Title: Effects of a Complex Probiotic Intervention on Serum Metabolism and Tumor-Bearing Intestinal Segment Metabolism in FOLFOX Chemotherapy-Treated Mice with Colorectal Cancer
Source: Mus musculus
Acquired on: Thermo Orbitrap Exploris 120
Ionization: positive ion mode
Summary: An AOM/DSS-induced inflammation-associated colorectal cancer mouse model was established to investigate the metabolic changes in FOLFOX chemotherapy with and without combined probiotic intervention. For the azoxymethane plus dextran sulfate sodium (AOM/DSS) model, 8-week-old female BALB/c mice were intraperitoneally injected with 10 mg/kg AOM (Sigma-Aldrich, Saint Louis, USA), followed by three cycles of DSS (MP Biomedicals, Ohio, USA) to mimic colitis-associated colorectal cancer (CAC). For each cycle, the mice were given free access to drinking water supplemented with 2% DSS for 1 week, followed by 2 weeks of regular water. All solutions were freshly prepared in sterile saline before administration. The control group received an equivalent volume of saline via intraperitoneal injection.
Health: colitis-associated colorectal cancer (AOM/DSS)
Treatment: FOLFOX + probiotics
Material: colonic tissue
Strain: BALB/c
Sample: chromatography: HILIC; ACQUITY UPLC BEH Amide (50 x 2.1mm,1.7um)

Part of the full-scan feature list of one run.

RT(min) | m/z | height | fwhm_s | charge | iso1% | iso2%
0.58 | 83.282 | 4.5e5 | 6 | - | - | -
0.59 | 366.292 | 2.3e6 | 3 | - | - | -
0.59 | 89.731 | 1.8e6 | 4 | - | - | -
0.59 | 346.347 | 1.7e6 | 3 | - | - | -
0.59 | 828.550 | 1.6e6 | 5 | 1 | 58 | -
0.59 | 844.524 | 1.1e6 | 4 | - | - | -
0.59 | 738.543 | 1.1e6 | 7 | 1 | 51 | -
0.59 | 83.170 | 9.1e5 | 5 | - | - | -
0.59 | 85.399 | 6.6e5 | 5 | - | - | -
0.60 | 797.585 | 3.0e6 | 7 | 1 | 44 | 28
0.60 | 1113.894 | 2.5e6 | 3 | 1 | 67 | 50
0.60 | 695.644 | 1.5e6 | 3 | - | - | -
0.60 | 240.269 | 1.2e6 | 4 | - | - | -
0.60 | 800.614 | 1.2e6 | 13 | 1 | 38 | -
0.60 | 79.463 | 1.0e6 | 3 | - | - | -
0.60 | 83.083 | 8.9e5 | 3 | - | - | -
0.60 | 134.095 | 8.4e5 | 3 | - | - | -
0.60 | 80.503 | 8.3e5 | 15 | - | - | -
0.60 | 842.660 | 5.4e5 | 14 | - | - | -
0.60 | 80.615 | 5.1e5 | 7 | - | - | -
0.60 | 747.513 | 4.3e5 | 8 | - | - | -
0.61 | 667.612 | 3.0e6 | 3 | 1 | 40 | -
0.61 | 1089.888 | 2.7e6 | 3 | 1 | 88 | -
0.61 | 76.075 | 2.1e6 | 5 | - | - | -
0.61 | 134.098 | 1.8e6 | 4 | - | - | -
0.61 | 670.588 | 1.7e6 | 2 | 1 | 53 | -
0.61 | 87.624 | 9.2e5 | 3 | - | - | -
0.61 | 76.074 | 8.0e5 | 6 | - | - | -
0.61 | 740.558 | 8.0e5 | 5 | - | - | -
0.61 | 76.200 | 7.5e5 | 3 | - | - | -
0.61 | 722.511 | 5.7e5 | 7 | - | - | -
0.61 | 76.325 | 4.9e5 | 3 | - | - | -
0.62 | 1063.874 | 2.7e6 | 3 | 1 | 79 | -
0.62 | 1061.862 | 2.4e6 | 3 | 1 | 96 | -
0.62 | 824.555 | 2.1e6 | 9 | 1 | 51 | -
0.62 | 87.288 | 2.1e6 | 7 | - | - | -
0.62 | 92.057 | 1.3e6 | 4 | - | - | -
0.62 | 290.284 | 1.3e6 | 4 | - | - | -
0.62 | 788.522 | 7.7e5 | 5 | - | - | -
0.62 | 82.509 | 3.1e5 | 6 | - | - | -
